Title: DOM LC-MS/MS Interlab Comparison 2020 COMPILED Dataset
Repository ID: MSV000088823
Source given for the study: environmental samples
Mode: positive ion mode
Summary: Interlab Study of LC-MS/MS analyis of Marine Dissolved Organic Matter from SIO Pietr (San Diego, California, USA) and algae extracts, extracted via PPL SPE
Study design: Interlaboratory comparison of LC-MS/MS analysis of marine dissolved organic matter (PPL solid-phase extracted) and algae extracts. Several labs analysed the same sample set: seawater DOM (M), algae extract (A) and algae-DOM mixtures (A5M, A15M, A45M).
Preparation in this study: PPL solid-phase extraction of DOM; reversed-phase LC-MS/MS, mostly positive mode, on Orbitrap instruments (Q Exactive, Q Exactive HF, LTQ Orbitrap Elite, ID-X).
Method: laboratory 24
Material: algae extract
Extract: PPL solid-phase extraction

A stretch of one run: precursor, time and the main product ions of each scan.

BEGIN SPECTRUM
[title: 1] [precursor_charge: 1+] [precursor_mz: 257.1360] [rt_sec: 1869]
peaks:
m/z 136.932 int 29 / m/z 257.136 int 1000
END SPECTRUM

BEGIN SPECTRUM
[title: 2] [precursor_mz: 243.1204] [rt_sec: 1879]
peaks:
m/z 95.126 int 45 / m/z 120.953 int 49 / m/z 142.077 int 46 / m/z 217.945 int 144 / m/z 243.121 int 1000
END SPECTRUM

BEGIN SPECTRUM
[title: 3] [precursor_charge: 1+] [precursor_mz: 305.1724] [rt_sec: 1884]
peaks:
m/z 71.072 int 55 / m/z 144.090 int 62 / m/z 305.173 int 1000
END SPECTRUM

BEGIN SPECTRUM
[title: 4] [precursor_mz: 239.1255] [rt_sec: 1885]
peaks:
m/z 70.035 int 180 / m/z 87.019 int 186 / m/z 128.169 int 205 / m/z 145.911 int 236 / m/z 175.149 int 202 /
m/z 205.807 int 219 / m/z 215.789 int 236 / m/z 239.126 int 1000
END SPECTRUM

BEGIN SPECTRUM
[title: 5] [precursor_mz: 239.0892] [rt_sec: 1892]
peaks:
m/z 70.004 int 52 / m/z 74.004 int 48 / m/z 94.059 int 52 / m/z 149.953 int 46 / m/z 169.196 int 48 /
m/z 239.090 int 1000
END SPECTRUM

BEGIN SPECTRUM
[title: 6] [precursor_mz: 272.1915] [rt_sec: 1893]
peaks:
m/z 54.000 int 41 / m/z 62.998 int 37 / m/z 78.085 int 41 / m/z 79.030 int 41 / m/z 217.278 int 168 /
m/z 272.192 int 1000
END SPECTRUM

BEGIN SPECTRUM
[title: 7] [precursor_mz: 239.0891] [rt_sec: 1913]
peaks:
m/z 142.002 int 48 / m/z 218.882 int 104 / m/z 239.090 int 1000
END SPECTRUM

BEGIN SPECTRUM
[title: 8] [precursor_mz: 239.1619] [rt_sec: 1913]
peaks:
m/z 161.860 int 443 / m/z 187.933 int 469 / m/z 239.162 int 1000
END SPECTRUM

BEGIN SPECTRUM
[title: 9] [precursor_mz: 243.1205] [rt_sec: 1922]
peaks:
m/z 54.963 int 37 / m/z 62.087 int 39 / m/z 68.026 int 37 / m/z 127.884 int 47 / m/z 204.251 int 45 /
m/z 217.945 int 143 / m/z 221.874 int 51 / m/z 243.121 int 1000
END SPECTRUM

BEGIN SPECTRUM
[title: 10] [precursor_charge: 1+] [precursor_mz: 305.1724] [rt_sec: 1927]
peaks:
m/z 63.990 int 52 / m/z 77.928 int 53 / m/z 95.994 int 48 / m/z 96.902 int 49 / m/z 149.861 int 58 /
m/z 186.946 int 67 / m/z 219.126 int 154 / m/z 225.088 int 59 / m/z 272.888 int 58 / m/z 305.173 int 1000
END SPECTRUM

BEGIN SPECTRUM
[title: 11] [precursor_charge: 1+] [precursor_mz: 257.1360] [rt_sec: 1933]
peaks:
m/z 54.919 int 35 / m/z 84.961 int 34 / m/z 234.935 int 41 / m/z 257.136 int 1000
END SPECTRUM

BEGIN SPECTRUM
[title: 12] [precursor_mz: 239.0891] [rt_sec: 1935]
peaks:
m/z 91.930 int 62 / m/z 116.132 int 66 / m/z 154.129 int 62 / m/z 216.273 int 65 / m/z 218.875 int 106 /
m/z 239.090 int 1000
END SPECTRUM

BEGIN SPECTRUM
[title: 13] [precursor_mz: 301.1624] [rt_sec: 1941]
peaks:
m/z 64.922 int 55 / m/z 68.925 int 57 / m/z 78.016 int 66 / m/z 255.157 int 86 / m/z 301.162 int 1000
END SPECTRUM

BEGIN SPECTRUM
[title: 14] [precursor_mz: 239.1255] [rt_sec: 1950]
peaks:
m/z 56.971 int 213 / m/z 63.999 int 209 / m/z 100.950 int 207 / m/z 157.203 int 226 / m/z 163.997 int 238 /
m/z 229.212 int 268 / m/z 239.125 int 1000
END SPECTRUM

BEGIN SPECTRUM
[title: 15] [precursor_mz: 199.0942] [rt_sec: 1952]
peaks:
m/z 57.891 int 56 / m/z 69.070 int 305 / m/z 111.117 int 363 / m/z 169.995 int 72 / m/z 199.094 int 1000
END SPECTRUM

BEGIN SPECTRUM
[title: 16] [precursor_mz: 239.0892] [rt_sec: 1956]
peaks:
m/z 91.940 int 61 / m/z 94.063 int 65 / m/z 177.807 int 70 / m/z 216.981 int 277 / m/z 239.090 int 1000
END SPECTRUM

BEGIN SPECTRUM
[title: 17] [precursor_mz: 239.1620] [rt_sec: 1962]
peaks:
m/z 158.853 int 340 / m/z 198.985 int 342 / m/z 218.155 int 833 / m/z 221.156 int 330 / m/z 239.162 int 1000
END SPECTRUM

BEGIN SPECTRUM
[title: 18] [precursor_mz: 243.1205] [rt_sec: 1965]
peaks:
m/z 55.941 int 41 / m/z 217.160 int 40 / m/z 217.945 int 156 / m/z 243.121 int 1000
END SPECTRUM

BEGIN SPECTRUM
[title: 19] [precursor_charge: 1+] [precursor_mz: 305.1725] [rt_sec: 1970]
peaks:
m/z 124.848 int 64 / m/z 200.144 int 57 / m/z 219.123 int 123 / m/z 256.756 int 61 / m/z 288.021 int 55 /
m/z 305.173 int 1000
END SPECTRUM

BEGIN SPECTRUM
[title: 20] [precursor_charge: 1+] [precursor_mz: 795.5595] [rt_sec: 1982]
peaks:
m/z 138.022 int 38 / m/z 165.880 int 36 / m/z 313.272 int 38 / m/z 322.776 int 46 / m/z 354.795 int 43 /
m/z 497.309 int 259 / m/z 498.856 int 40 / m/z 539.317 int 104 / m/z 795.559 int 1000
END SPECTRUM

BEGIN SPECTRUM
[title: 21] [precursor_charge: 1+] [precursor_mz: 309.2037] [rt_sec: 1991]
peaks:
m/z 59.049 int 175 / m/z 275.792 int 82 / m/z 309.204 int 1000
END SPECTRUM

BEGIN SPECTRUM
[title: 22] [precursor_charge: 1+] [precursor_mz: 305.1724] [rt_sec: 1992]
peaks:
m/z 145.922 int 60 / m/z 174.827 int 53 / m/z 194.232 int 55 / m/z 216.187 int 57 / m/z 219.127 int 141 /
m/z 299.132 int 55 / m/z 305.173 int 1000
END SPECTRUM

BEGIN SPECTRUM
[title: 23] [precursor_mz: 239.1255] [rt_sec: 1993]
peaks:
m/z 64.893 int 281 / m/z 96.906 int 249 / m/z 99.974 int 253 / m/z 169.991 int 318 / m/z 235.033 int 280 /
m/z 239.126 int 1000
END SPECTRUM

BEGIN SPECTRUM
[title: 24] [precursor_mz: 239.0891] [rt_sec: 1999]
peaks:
m/z 81.078 int 48 / m/z 112.002 int 52 / m/z 138.819 int 52 / m/z 144.116 int 64 / m/z 202.190 int 60 /
m/z 219.031 int 62 / m/z 239.090 int 1000
END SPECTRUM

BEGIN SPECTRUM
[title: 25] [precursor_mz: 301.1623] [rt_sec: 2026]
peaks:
m/z 128.934 int 71 / m/z 236.157 int 67 / m/z 286.048 int 77 / m/z 301.162 int 1000
END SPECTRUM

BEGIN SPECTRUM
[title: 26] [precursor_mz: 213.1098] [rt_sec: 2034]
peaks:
m/z 50.895 int 34 / m/z 54.974 int 42 / m/z 57.970 int 39 / m/z 70.962 int 38 / m/z 96.047 int 40 /
m/z 169.922 int 47 / m/z 213.110 int 1000
END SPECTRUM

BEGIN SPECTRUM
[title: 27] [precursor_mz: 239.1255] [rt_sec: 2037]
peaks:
m/z 83.872 int 234 / m/z 215.869 int 616 / m/z 215.882 int 731 / m/z 228.969 int 251 / m/z 239.126 int 1000
END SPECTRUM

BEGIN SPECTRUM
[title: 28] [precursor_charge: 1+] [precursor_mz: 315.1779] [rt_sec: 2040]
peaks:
m/z 87.862 int 29 / m/z 172.045 int 28 / m/z 315.178 int 1000
END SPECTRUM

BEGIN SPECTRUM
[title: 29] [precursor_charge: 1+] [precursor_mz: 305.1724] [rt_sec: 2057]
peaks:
m/z 219.126 int 133 / m/z 305.173 int 1000
END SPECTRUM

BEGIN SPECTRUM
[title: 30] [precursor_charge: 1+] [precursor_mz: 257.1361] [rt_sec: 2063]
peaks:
m/z 71.005 int 36 / m/z 76.100 int 36 / m/z 83.994 int 34 / m/z 179.085 int 40 / m/z 257.136 int 1000
END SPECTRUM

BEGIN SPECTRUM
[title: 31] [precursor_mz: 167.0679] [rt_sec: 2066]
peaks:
m/z 83.119 int 53 / m/z 104.972 int 53 / m/z 105.974 int 74 / m/z 111.021 int 1000 / m/z 139.052 int 263 /
m/z 149.024 int 132 / m/z 149.096 int 78 / m/z 159.206 int 69 / m/z 167.068 int 147
END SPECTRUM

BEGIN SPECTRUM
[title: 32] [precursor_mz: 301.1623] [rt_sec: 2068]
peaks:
m/z 58.080 int 71 / m/z 67.995 int 65 / m/z 92.105 int 68 / m/z 178.155 int 89 / m/z 256.895 int 85 /
m/z 301.162 int 1000
END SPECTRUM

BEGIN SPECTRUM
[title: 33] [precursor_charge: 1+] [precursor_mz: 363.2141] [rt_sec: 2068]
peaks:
m/z 93.951 int 78 / m/z 171.914 int 85 / m/z 304.796 int 69 / m/z 363.215 int 1000
END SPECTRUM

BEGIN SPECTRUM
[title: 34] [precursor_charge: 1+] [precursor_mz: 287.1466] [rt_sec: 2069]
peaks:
m/z 69.070 int 65 / m/z 92.928 int 49 / m/z 111.117 int 159 / m/z 217.125 int 203 / m/z 287.147 int 1000
END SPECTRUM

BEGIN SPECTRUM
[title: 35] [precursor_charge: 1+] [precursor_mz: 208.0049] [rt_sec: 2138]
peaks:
m/z 57.070 int 20 / m/z 59.049 int 56 / m/z 73.065 int 20 / m/z 85.101 int 28 / m/z 89.060 int 24 /
m/z 107.070 int 40 / m/z 143.962 int 25 / m/z 145.978 int 22 / m/z 161.973 int 534 / m/z 166.956 int 169 /
m/z 166.978 int 37 / m/z 184.967 int 151 / m/z 184.989 int 1000 / m/z 190.005 int 45 / m/z 190.167 int 21 /
m/z 191.164 int 29
END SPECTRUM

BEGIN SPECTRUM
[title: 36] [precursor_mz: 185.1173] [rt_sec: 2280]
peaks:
m/z 55.055 int 364 / m/z 57.070 int 218 / m/z 69.070 int 891 / m/z 83.086 int 758 / m/z 93.070 int 217 /
m/z 95.086 int 270 / m/z 97.101 int 562 / m/z 107.086 int 734 / m/z 109.065 int 215 / m/z 109.101 int 238 /
m/z 111.081 int 270 / m/z 117.980 int 247 / m/z 121.101 int 708 / m/z 123.117 int 263 / m/z 125.096 int 336 /
m/z 139.112 int 771 / m/z 149.096 int 355 / m/z 149.133 int 599 / m/z 161.973 int 751 / m/z 167.107 int 1000 /
m/z 167.143 int 548 / m/z 185.116 int 757
END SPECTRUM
